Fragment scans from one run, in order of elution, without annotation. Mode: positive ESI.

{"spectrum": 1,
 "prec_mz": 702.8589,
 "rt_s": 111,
 "peaks": [[158.9718,143],[294.9326,753],[296.0431,104],[315.1846,143],[320.9592,97],[339.0559,72],[354.9046,143],[362.9725,204],[379.2097,154],[380.9446,136],[381.9599,82],[430.9158,1000],[431.0808,129],[431.9213,136],[432.9776,97],[433.3401,68],[433.9760,108],[475.1500,118],[492.9067,86],[633.8226,79],[639.8298,100],[642.4652,79]]}

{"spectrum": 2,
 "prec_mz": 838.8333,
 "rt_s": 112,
 "peaks": [[79.8968,50],[288.9301,55],[294.9376,55],[415.9887,130],[420.8682,50],[430.9052,1000],[431.9142,366],[432.2046,50],[432.8885,158],[497.3640,53],[538.1398,53],[566.9238,116],[568.8528,72],[605.9852,75],[627.6345,127]]}

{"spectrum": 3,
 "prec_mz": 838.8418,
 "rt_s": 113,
 "peaks": [[81.0000,49],[294.9991,44],[339.9345,195],[347.9362,53],[362.9042,84],[428.6635,58],[429.3242,49],[430.4117,75],[430.9034,1000],[431.0904,93],[431.9292,487],[432.9472,97],[434.1266,177],[448.8425,97],[449.0223,186],[499.8874,53],[534.2272,106],[572.6661,80],[576.9758,49],[590.8499,124],[620.6321,44]]}

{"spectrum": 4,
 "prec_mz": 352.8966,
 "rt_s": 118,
 "peaks": [[120.1543,116],[136.0570,669],[292.9622,89],[329.0743,1000],[342.7114,89],[351.1641,170]]}

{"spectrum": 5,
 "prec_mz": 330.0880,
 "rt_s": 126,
 "peaks": [[94.0264,107],[96.0512,73],[97.0261,631],[98.0425,90],[106.0643,69],[109.0507,76],[110.0442,151],[118.0591,142],[119.0382,252],[123.0694,212],[126.0821,121],[130.0589,79],[134.0481,72],[136.0616,1000],[137.0553,104],[138.0691,73],[147.0687,63],[150.0816,202],[152.0609,119],[253.0731,69],[312.1150,64],[328.1418,96]]}

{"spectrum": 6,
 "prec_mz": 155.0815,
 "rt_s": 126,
 "peaks": [[108.0406,319],[109.0471,394],[110.0529,1000],[120.0406,309],[134.0627,372],[136.0699,724],[136.8486,96],[139.9523,181],[140.1675,160]]}

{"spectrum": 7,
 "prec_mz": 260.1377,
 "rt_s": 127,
 "peaks": [[94.0671,90],[95.0624,113],[100.0471,80],[103.0628,148],[107.0607,92],[108.0418,139],[109.0415,176],[115.0559,189],[117.0535,109],[118.0650,102],[119.0401,398],[120.0468,84],[121.0313,80],[136.0622,414],[137.0565,176],[138.0551,164],[156.0756,80],[160.0727,86],[183.0720,86],[197.0843,80],[258.0935,160],[260.1396,1000]]}

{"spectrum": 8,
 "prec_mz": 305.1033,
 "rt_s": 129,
 "peaks": [[109.0687,72],[110.0537,342],[111.0557,89],[119.0343,226],[120.0583,95],[124.0775,104],[126.0583,70],[128.0430,80],[130.9681,82],[136.0590,455],[152.0833,76],[170.1053,110],[239.8326,70],[258.1300,66],[270.1026,70],[273.1276,74],[277.1153,381],[286.1098,66],[289.1197,95],[290.0983,80],[303.1443,209],[305.1039,1000]]}

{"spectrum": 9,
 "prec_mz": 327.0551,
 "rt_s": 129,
 "peaks": [[89.0338,108],[94.0429,99],[95.0235,84],[96.0780,108],[98.0076,104],[110.0352,159],[119.0291,202],[127.0469,65],[134.0964,55],[136.0579,1000],[150.0755,149],[211.1088,70],[263.1349,80],[268.1182,89],[278.9891,123],[285.0308,101],[285.2386,106],[287.0317,104],[295.0002,113],[301.1807,55],[308.1178,135],[325.1436,145]]}

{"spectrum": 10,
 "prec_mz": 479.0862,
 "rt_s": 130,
 "peaks": [[136.0606,1000],[225.9559,453],[254.9135,336],[262.1227,344],[273.0864,297],[275.0893,391],[278.9850,617],[282.1203,742],[292.0132,547],[294.1396,352],[296.0099,320],[302.0978,312],[309.0648,305],[324.0520,453],[329.0705,344],[330.0792,445],[342.0103,523],[346.0692,312],[366.0468,445],[387.1317,352],[397.1831,328],[447.2114,344]]}

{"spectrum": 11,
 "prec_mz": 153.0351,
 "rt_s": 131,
 "peaks": [[93.0495,409],[95.0597,516],[98.0576,376],[107.0877,452],[109.0641,430],[110.0374,1000],[113.0326,290],[127.1019,538],[134.0572,462],[136.0658,656],[136.1592,226]]}

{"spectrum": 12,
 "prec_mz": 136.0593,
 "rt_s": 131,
 "peaks": [[92.0237,243],[93.0563,77],[94.0326,296],[95.0365,111],[109.0469,96],[118.9295,70],[119.0301,1000],[121.0372,94],[136.0615,313]]}

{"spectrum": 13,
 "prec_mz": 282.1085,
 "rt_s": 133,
 "peaks": [[91.0478,76],[94.0435,209],[95.0609,125],[101.0538,103],[108.0049,98],[109.0509,233],[110.0678,71],[111.0603,138],[113.0661,115],[115.0365,125],[119.0352,521],[120.0351,79],[121.0384,79],[123.0712,317],[132.9761,118],[135.9906,91],[136.0623,1000],[137.0538,211],[138.0604,145],[150.0784,96],[262.1358,84],[263.0905,91]]}

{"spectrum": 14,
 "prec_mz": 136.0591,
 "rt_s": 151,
 "peaks": [[91.0577,197],[92.0449,227],[109.0667,106],[119.0320,318],[121.0398,371],[136.0627,1000]]}

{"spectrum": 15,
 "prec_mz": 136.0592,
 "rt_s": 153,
 "peaks": [[92.0181,214],[94.0339,367],[109.0656,179],[119.0321,834],[120.0334,218],[136.0583,1000]]}

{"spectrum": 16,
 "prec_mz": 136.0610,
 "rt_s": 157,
 "peaks": [[88.8955,193],[91.0604,257],[94.0365,637],[109.0609,240],[119.0301,766],[120.0314,228],[136.0581,1000]]}

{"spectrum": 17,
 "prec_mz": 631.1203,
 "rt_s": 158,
 "peaks": [[153.0318,390],[175.0214,384],[268.0995,314],[310.0240,245],[327.0557,1000],[334.9854,321],[338.9861,340],[339.1218,245],[345.0069,302],[346.0807,289],[357.9870,465],[366.7307,245],[395.0361,314],[405.9751,258],[409.0540,251],[454.8589,258],[477.0337,377],[481.2088,251],[491.9217,346],[512.9213,296],[513.0764,283],[520.2204,245]]}

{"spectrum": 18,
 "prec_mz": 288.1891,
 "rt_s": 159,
 "peaks": [[92.0259,71],[93.0206,52],[94.0348,467],[106.0531,70],[107.0419,43],[108.0409,78],[109.0503,96],[110.0387,311],[112.0707,47],[118.0828,93],[119.0412,227],[123.0680,111],[136.0591,348],[137.0465,256],[150.0796,403],[151.0808,129],[153.0275,57],[154.9855,42],[186.9587,47],[270.1770,138],[284.7460,28],[288.1894,1000]]}

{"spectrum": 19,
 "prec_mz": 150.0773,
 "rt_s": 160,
 "peaks": [[91.0131,73],[92.0200,107],[94.0332,223],[95.0360,97],[96.0533,125],[106.0412,170],[108.0463,850],[109.0534,152],[110.0292,162],[120.0252,38],[123.0670,458],[124.0128,45],[133.0455,100],[134.0539,100],[135.0448,85],[150.0739,1000]]}

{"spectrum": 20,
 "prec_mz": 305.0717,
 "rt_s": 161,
 "peaks": [[96.0407,95],[97.9574,92],[105.0351,85],[106.0600,99],[108.0135,109],[110.0412,1000],[111.0631,142],[113.0609,85],[128.0531,104],[129.9508,92],[134.0690,80],[136.0067,152],[137.0442,97],[153.0397,435],[154.0311,321],[155.0750,129],[203.2038,117],[287.2982,47],[288.1186,77]]}

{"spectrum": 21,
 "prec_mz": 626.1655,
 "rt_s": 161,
 "peaks": [[110.0297,312],[115.9663,117],[136.0578,143],[137.0519,93],[153.0393,1000],[289.0072,89],[301.9355,177],[305.0720,898],[308.1178,106],[314.0463,106],[319.0206,100],[324.0555,84],[325.0937,104],[328.9335,89],[330.0822,95],[341.0380,97],[345.0273,106],[358.9939,134],[444.0165,89],[456.2212,89],[462.8932,87],[543.9842,91]]}

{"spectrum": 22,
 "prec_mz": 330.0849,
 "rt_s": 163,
 "peaks": [[96.0369,77],[97.0244,1000],[109.0446,92],[110.0357,107],[124.0966,64],[126.0864,80],[137.0581,52],[150.0819,111],[152.0611,83],[153.0425,110],[254.0029,51],[295.0241,43],[307.0033,51],[311.0542,48]]}

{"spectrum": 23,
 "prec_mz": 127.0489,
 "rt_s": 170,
 "peaks": [[110.0214,1000]]}

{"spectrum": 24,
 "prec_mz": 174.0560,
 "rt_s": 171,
 "peaks": [[91.0435,215],[94.0650,171],[102.0423,557],[103.0488,1000],[104.0490,351],[112.0411,237],[118.0658,154],[119.0480,101],[123.0659,184],[123.9584,149],[127.0428,154],[128.0543,197],[129.0442,395],[130.0583,469],[131.0655,241],[133.0528,167],[146.0538,215]]}

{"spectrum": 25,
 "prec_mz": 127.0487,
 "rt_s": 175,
 "peaks": [[99.0361,314],[110.0165,1000]]}

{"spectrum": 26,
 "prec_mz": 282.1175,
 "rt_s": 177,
 "peaks": [[94.0378,341],[95.0868,173],[98.0512,201],[99.0827,70],[101.0656,500],[108.0782,252],[109.0476,192],[110.0202,346],[115.0629,210],[119.0386,991],[119.9226,75],[120.8934,93],[127.0871,257],[130.0495,257],[136.0636,1000],[145.9873,164],[160.0578,238],[171.0847,56],[181.0377,280],[194.1024,98],[280.2035,51]]}

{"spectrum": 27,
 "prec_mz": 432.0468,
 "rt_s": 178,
 "peaks": [[216.0479,68],[263.0123,58],[275.0292,62],[290.8998,76],[297.9682,44],[305.9840,74],[307.0103,1000],[308.0119,212],[309.0066,81],[310.9346,49],[313.0720,79],[321.0588,43],[325.0316,101],[332.0359,43],[334.0631,52],[344.0412,44],[346.0600,90],[348.0266,158],[383.6620,96],[390.1214,60],[409.1303,71]]}

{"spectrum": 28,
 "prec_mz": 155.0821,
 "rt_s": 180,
 "peaks": [[98.0574,1000],[99.0877,554],[100.0922,822],[107.0614,732],[108.0604,875],[110.0607,268],[138.0675,715]]}

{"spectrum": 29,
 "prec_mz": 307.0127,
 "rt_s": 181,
 "peaks": [[107.1478,75],[126.9031,23],[127.0341,89],[127.0925,310],[130.1548,70],[133.9602,230],[135.9612,103],[138.0835,122],[155.0717,380],[162.9868,52],[269.0415,61],[270.8416,23],[282.2923,56],[283.0238,80],[288.2081,207],[305.0281,244],[305.2411,193],[307.0132,1000]]}

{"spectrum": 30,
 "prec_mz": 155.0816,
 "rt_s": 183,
 "peaks": [[99.0861,468],[99.9436,430],[110.0514,633],[110.0966,532],[113.0572,89],[127.0817,1000]]}

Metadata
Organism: Bacteria (unidentified marine isolate)
Instrument: micrOTOF-Q II
Preparation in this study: Cultures in A1 liquid medium extracted with ethyl acetate; reverse phase C18 LC-MS on micrOTOF-Q II, electrospray positive mode.
Sample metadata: material: bacterial culture extract; insecticidal activity class: C; extract: ethyl acetate; method: C18 reverse phase, ESI positive, micrOTOF-Q II; medium: A1 liquid medium
Data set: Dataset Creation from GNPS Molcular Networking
